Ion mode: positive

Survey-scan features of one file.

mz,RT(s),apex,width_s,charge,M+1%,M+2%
111.988,455,1.8e1,3,-,-,-
266.051,456,7.2e1,12,-,-,-
121.104,457,2.2e1,7,-,-,-
362.268,457,3.7e1,7,-,-,-
489.323,457,2.6e1,6,-,-,-
496.178,457,2.2e1,9,-,-,-
279.082,458,7.5e1,3,-,-,-
597.277,458,2.0e1,3,-,-,-
601.282,458,7.9e1,5,-,-,-
362.274,458,4.9e1,7,-,-,-
167.142,458,2.8e1,9,-,-,-
721.336,458,2.1e1,3,-,-,-
1098.477,458,1.6e1,5,-,-,-
109.104,458,1.5e1,5,-,-,-
719.343,459,8.1e1,4,-,-,-
366.130,459,6.5e1,12,-,-,-
135.119,459,4.8e1,8,-,-,-
369.187,459,4.3e1,5,-,-,-
426.148,459,3.6e1,9,-,-,-
686.387,459,3.6e1,6,-,-,-
139.992,459,1.6e1,8,-,-,-
685.391,459,8.1e1,4,1,43,-
569.324,459,6.4e1,5,-,-,-
213.145,459,5.8e1,7,-,-,-
159.119,459,5.2e1,5,-,-,-
177.123,459,4.9e1,4,-,-,-
507.335,459,4.6e1,3,-,-,-
712.355,459,3.4e1,3,-,-,-
348.255,459,3.1e1,10,-,-,-
150.134,459,2.5e1,5,-,-,-
107.087,459,2.2e1,4,-,-,-
110.019,459,1.7e1,5,-,-,-
387.145,460,6.4e1,4,-,-,-
135.115,460,4.9e1,5,-,-,-
151.111,460,3.0e1,5,-,-,-
596.272,460,2.9e1,4,-,-,-
137.130,460,2.9e1,6,-,-,-
171.100,460,2.1e1,8,-,-,-
710.341,460,1.6e1,3,-,-,-
147.121,461,1.9e1,5,-,-,-
186.955,462,3.4e1,4,-,-,-
267.102,464,4.4e1,5,-,-,-
137.134,464,4.3e1,8,-,-,-
119.087,464,3.5e1,10,-,-,-
141.962,464,3.1e1,6,-,-,-
111.986,464,2.2e1,12,-,-,-
180.145,464,8.2e1,9,-,-,-
270.078,464,2.3e1,6,-,-,-
239.058,464,1.8e1,3,-,-,-
524.224,464,1.6e1,4,-,-,-
485.211,465,6.4e1,4,-,-,-
273.068,465,3.7e1,5,-,-,-
487.201,465,2.7e1,3,-,-,-
105.071,465,2.2e1,5,-,-,-
536.112,465,1.8e1,5,-,-,-
237.138,465,4.6e1,5,-,-,-
133.104,465,4.3e1,12,-,-,-
480.193,465,2.6e1,3,1,38,-
123.086,465,1.7e1,4,-,-,-
130.971,466,4.4e1,2,-,-,-
215.159,466,1.5e1,6,-,-,-
158.003,467,3.8e1,39,-,-,-
115.969,467,2.0e1,7,-,-,-
113.968,468,6.1e1,27,-,-,-
130.007,469,2.1e1,4,-,-,-
169.981,469,1.7e1,5,-,-,-
112.964,470,1.5e1,5,-,-,-
102.020,470,2.0e1,4,-,-,-
638.191,471,4.3e1,9,-,-,-
301.244,472,4.3e1,3,-,-,-
112.019,472,3.9e1,26,-,-,-
102.016,473,1.6e1,6,-,-,-
636.184,475,1.4e1,4,-,-,-
602.306,476,2.4e1,4,-,-,-
112.961,476,1.4e1,5,-,-,-
301.239,477,4.2e1,7,-,-,-
568.288,477,2.5e1,6,-,-,-
182.975,477,2.3e1,5,-,-,-
299.230,477,1.4e1,5,-,-,-
302.245,478,1.6e1,4,-,-,-
102.018,480,2.4e1,4,-,-,-
608.255,480,1.5e1,5,-,-,-
550.276,481,6.9e1,5,-,-,-
531.259,481,4.3e1,8,-,-,-
186.954,481,3.9e1,10,-,-,-
607.268,481,3.9e1,12,-,-,-
159.962,481,1.6e1,5,-,-,-
547.244,482,1.9e1,5,-,-,-
115.969,483,2.0e1,12,-,-,-
141.961,484,4.8e1,15,-,-,-
110.021,486,2.6e1,48,-,-,-
111.987,486,2.5e1,18,-,-,-
158.005,489,3.0e1,3,-,-,-
139.985,489,1.7e1,3,-,-,-
149.026,491,1.7e1,3,-,-,-
130.970,492,6.2e1,10,-,-,-
102.016,493,1.7e1,8,-,-,-
139.991,493,1.7e1,6,-,-,-
169.976,493,1.4e1,5,-,-,-
143.964,493,1.5e1,4,-,-,-
